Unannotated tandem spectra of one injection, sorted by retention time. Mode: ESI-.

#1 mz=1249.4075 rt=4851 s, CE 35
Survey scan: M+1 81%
937.3378;100
1129.2642;83
938.3110;38
1130.3220;30
625.2944;24
1085.3348;19
1057.3633;11
1111.3867;11
991.3152;8
1086.3788;8
626.2487;7
965.1967;6
817.2247;5
773.2535;5
1058.4834;5
503.2536;4
745.2329;4
461.2469;4
1112.3300;4
992.2783;4

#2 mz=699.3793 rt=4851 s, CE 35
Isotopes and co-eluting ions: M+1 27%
655.3066;100
654.1921;23
657.1469;7
443.2941;7
685.9756;6
578.2894;5
666.2441;5
665.0298;4
680.8851;4
399.1479;4
683.3463;4
311.2078;4
519.1976;4
416.5025;3
364.3613;3
254.9338;3
678.1577;3

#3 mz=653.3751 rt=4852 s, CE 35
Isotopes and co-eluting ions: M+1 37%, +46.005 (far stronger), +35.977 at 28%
397.2137;100
415.2024;25
515.3017;19
305.1048;7
235.1853;7
287.1359;4
635.3632;3

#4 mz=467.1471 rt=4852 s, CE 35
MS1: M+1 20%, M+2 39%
287.2115;100
327.2167;80
387.2867;58
175.0481;21
369.3159;20
449.4034;18
343.2852;17
313.2142;16
370.9596;13
357.2961;12
299.2375;12
325.3528;12
431.3857;6
315.0700;6
285.1989;5
430.4908;4
269.2667;4
448.7134;4
341.3915;3

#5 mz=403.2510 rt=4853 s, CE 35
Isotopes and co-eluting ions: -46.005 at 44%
357.0796;100
339.2553;89
359.3625;55
385.1649;35
371.1894;7
306.9583;7
341.2129;6
285.1463;6
205.1326;5
317.0865;5
303.3279;5
388.3366;4
332.2771;4
353.2894;4
203.2072;4
172.9044;4
347.7672;4
267.1535;3
386.8749;3
335.1219;3
298.1309;3

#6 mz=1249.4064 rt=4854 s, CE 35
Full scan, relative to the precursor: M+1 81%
937.2825;100
1129.2061;78
938.3846;41
1130.2097;36
625.2831;28
1085.3521;17
1111.3564;13
1057.3530;12
1086.3450;11
817.0821;9
991.4137;9
965.2249;8
626.3223;7
1058.3942;6
773.2634;6
1112.4927;4
461.1467;4
745.3047;4
966.3575;3

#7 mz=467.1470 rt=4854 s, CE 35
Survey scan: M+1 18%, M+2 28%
287.2659;100
327.3107;99
387.3242;61
449.3930;34
175.0463;27
343.3313;27
313.3643;22
369.3737;17
325.2648;14
370.7680;14
430.9778;13
357.2757;12
299.2974;9
423.5147;6
315.1609;6
421.3337;6
450.3612;6
403.2287;4
269.0439;4
331.1228;4
341.3121;4
307.3026;3

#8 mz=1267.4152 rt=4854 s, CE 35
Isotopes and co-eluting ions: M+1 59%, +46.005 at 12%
1147.2595;100
1128.2759;66
1115.3146;33
1146.3607;31
775.3569;25
1249.7316;17
1175.3340;16
995.2701;16
955.2719;13
936.8961;12
1102.0026;12
1127.0984;11
978.0161;11
1129.0286;10
1247.9092;8
503.1439;8
1101.3713;7
1107.2316;7
1173.1980;7
829.1453;6
1114.2017;6
977.0459;6
990.5054;6
1129.6345;5
857.2378;5
949.6273;5
834.7937;5
1085.3882;5
419.1628;5
1112.3483;5
1236.2926;4
1105.7275;4
938.4401;4
679.4427;4
391.0070;3
948.2378;3

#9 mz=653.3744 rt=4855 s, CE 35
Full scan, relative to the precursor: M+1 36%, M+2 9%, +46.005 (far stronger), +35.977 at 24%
398.2350;100
397.1641;63
608.4714;45
516.2688;32
415.2507;26
503.1031;21
416.4511;17
235.9113;10
515.0413;10
235.1327;8
288.2173;7
649.4631;7
522.4044;7
574.2816;7
618.3852;6
561.5992;5
619.4479;5
610.0897;5
311.8662;4
533.7374;4
512.1277;4
362.2299;4
579.6396;4
583.6882;3
627.4404;3
640.4822;3

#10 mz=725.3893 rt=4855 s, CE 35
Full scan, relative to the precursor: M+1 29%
553.3372;100
531.3659;47
391.3256;44
679.4767;27
241.0719;25
571.3248;13
223.0490;13
297.0376;12
469.3210;10
487.5577;9
435.2935;6
305.1958;6
418.9482;5
431.1695;5
485.4114;5
695.3050;4
567.5262;4
681.4659;4
629.3515;4
251.1511;4
517.3724;4
454.4966;3

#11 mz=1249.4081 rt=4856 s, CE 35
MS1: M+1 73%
937.3579;100
1129.4078;60
625.3231;23
1085.2014;20
1128.7991;19
1110.3518;14
1057.4767;10
1111.3789;9
817.3068;9
773.2383;9
991.4578;6
965.2134;5
745.2217;4
461.1519;3

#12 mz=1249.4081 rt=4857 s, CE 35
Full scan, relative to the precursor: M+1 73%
937.2708;100
1129.2341;85
938.3958;41
1130.2898;40
625.2853;36
1111.3427;20
1085.2844;16
1057.2654;13
991.3081;12
1086.3586;11
817.1344;10
626.3386;7
965.1191;6
773.1282;5
1058.3252;5
1112.4032;5
992.2703;5
745.3975;4
966.2236;4
951.3654;4
461.1710;3
503.2850;3
774.3340;3

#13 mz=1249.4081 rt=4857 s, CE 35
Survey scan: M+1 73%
938.3257;100
1130.3180;72
937.4578;48
1129.6548;34
939.3236;25
1131.2971;19
1086.4078;18
626.3629;16
1058.3091;12
625.3429;11
992.2848;9
1112.3926;9
966.1749;8
774.2673;7
1111.6587;6
818.2583;5
746.4154;4
817.3363;4
1087.3748;4
627.3223;4
461.2716;3
1057.2583;3
1085.5920;3
991.3013;3
800.3011;3
745.4246;3

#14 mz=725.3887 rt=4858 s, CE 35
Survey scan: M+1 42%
553.4203;100
391.2487;58
531.2812;56
240.9460;44
571.3591;31
305.3705;25
469.1310;21
679.5964;20
681.1961;16
307.0874;10
678.9356;10
297.1330;10
222.7426;9
707.4651;9
685.9286;6
642.5682;5
588.4426;5
529.0298;5
610.9456;5
653.0009;5
623.6235;5
397.0920;4
409.2335;4
515.5570;4
706.4033;3
257.2454;3
586.1793;3

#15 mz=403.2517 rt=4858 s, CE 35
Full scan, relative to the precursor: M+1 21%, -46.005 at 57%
357.2964;100
339.3297;53
385.0441;25
359.3199;24
311.0909;5
343.2104;5
287.2469;5
259.0461;3
341.6778;3

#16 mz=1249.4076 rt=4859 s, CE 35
937.3582;100
1129.3296;61
625.3615;19
1085.3464;13
1057.3643;9
991.1475;9
1110.2386;7
773.2066;7
1111.3846;7
817.0862;6
951.3765;4
679.3908;3
461.1716;3

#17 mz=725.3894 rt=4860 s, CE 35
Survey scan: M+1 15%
553.4196;100
679.1844;87
391.2670;57
571.3439;57
255.1700;35
531.1876;32
241.0749;30
297.1401;17
469.2158;16
563.4029;11
680.9939;11
223.0815;10
706.6968;9
682.3920;9
307.3379;8
601.2018;7
552.4525;7
305.1078;6
433.3670;6
393.6514;6
635.8510;6
445.4689;5
299.3655;5
397.0872;5
646.4357;5
645.3301;5
480.1261;4
257.1885;4
597.4544;4
308.1647;4
392.3680;4
487.2469;3
525.9765;3
573.4799;3
660.6484;3

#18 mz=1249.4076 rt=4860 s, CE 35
1130.1985;100
938.3112;94
1131.3184;33
937.2628;32
1112.4353;29
939.3959;27
626.4115;21
1086.3151;21
625.5405;14
1129.0842;12
817.6254;11
1058.5225;9
818.3840;9
965.6278;9
1087.2162;8
1057.5024;7
991.8647;7
952.4283;6
992.8126;6
774.1961;5
679.3958;5
1206.4331;5
951.4557;4
1059.4861;4
745.0380;4
746.2510;3
1085.4377;3
923.2882;3

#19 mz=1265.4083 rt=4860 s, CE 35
1128.2917;100
1115.3864;84
1147.2788;38
1107.1777;26
954.6857;20
1127.2988;16
989.3521;15
1220.6001;14
609.4188;13
938.3506;13
1057.4460;13
881.4038;13
654.9028;13
937.5255;12
855.1827;12
1101.9274;10
1197.6074;10
995.4382;10
863.5056;9
749.2776;8
894.6129;7
1249.1824;7
1007.3693;7
1146.0887;7
775.6008;7
800.0253;7
805.5494;7
1085.3516;7
1129.0691;7
625.3245;6
801.2546;6
936.5656;6
1026.9934;5
444.8934;5
683.5991;5
1112.6133;5

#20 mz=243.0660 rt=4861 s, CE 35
225.0633;100
227.1446;64
159.9752;8
160.9782;5
188.0352;4
226.0506;3
197.1889;3

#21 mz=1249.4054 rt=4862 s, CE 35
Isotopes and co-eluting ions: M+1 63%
937.2688;100
1129.3384;87
625.3051;23
1111.3502;22
1057.2749;17
1085.1006;15
817.0903;12
773.1949;12
1110.4591;9
1128.4987;9
1109.8005;9
991.4365;9
461.3262;7
936.6534;7
503.2753;7
965.4365;6
679.4074;5
1092.1633;5
1100.4187;4
1189.2485;3

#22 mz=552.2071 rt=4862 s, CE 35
390.1776;100
508.0676;58
376.2584;34
476.0097;32
534.3837;14
358.4041;6
516.1348;6
221.9348;5
456.4490;4
432.4232;4
479.3448;3

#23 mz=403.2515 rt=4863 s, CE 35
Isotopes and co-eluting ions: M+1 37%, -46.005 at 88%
357.1298;100
339.3745;71
359.1895;27
385.0732;21
385.6823;8
289.2058;8
394.1829;7
375.2776;4
371.3086;4
319.0563;3
290.0041;3

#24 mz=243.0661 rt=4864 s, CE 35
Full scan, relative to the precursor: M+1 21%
225.0587;100
227.1021;74
159.9758;14
197.1360;6
161.0500;5
228.1684;5
188.0019;5
174.9488;4
199.1325;4
181.2105;3
201.0485;3

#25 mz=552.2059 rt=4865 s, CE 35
390.2980;100
507.8771;45
376.1447;21
358.2452;21
476.1517;16
534.3746;10
456.1830;7
506.1010;4
332.3508;4
516.4655;3
448.1801;3
375.0847;3

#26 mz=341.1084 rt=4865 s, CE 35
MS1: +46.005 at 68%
323.3879;100
178.9690;59
297.2459;21
322.3016;20
325.3466;20
142.9749;13
113.0266;12
161.0622;9
118.8982;8
149.0062;8
281.0443;6
130.9764;5
208.0862;5
199.8524;5
257.2261;5
320.2141;4
295.0186;4
182.9614;3

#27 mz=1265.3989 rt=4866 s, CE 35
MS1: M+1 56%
1128.5354;100
1106.9786;94
990.1610;70
1147.1682;58
1138.2197;55
816.2539;46
951.1058;46
1115.2062;38
803.3799;37
937.2229;32
1127.7046;29
963.1638;28
1129.5193;28
1248.3743;27
1183.8357;26
1249.2834;24
773.3467;24
474.3425;22
775.1810;21
995.6395;20
856.5190;18
1084.9384;18
935.0068;14
1112.5436;14
981.4008;13
1102.5857;12
419.2560;12
520.9938;12
517.3504;10
566.4072;10
989.1932;10
1101.3281;10
1090.2913;10
1130.6776;9
1005.6572;9
966.3907;8

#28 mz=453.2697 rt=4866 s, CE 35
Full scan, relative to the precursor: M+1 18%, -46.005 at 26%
407.3742;100
435.0753;5

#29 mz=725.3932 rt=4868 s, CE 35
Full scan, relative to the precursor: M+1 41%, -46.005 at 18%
553.4112;100
680.3954;81
554.4639;59
391.2601;40
241.0175;29
571.4154;28
679.5567;23
396.9482;19
223.0189;16
256.2614;15
297.1304;13
469.2654;9
708.4984;9
532.3619;8
254.0553;7
357.1954;7
242.0712;7
643.6071;7
447.4206;6
712.6467;5
484.1671;5
653.5401;5
709.1983;5
513.8107;5
480.3276;4
598.5143;3
334.0770;3
695.2111;3

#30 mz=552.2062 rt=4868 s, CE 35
390.1461;100
508.0599;31
475.7281;20
376.1692;15
358.0291;9
476.3674;8
461.8896;7
534.5391;5
507.3845;5
456.2941;5
221.8455;4
210.9977;4
227.1270;4
506.5472;3
520.3677;3
374.2007;3

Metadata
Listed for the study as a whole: Petroselinum crispum, blank sample
MS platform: LTQ-FT (Thermo Fisher Scientific)
Sample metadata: treatment: cultivation shelf grown, 34S labeled; organism: Petroselinum crispum; cultivar: Paramount; tissue: root
Data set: LC-MS analysis of parsley
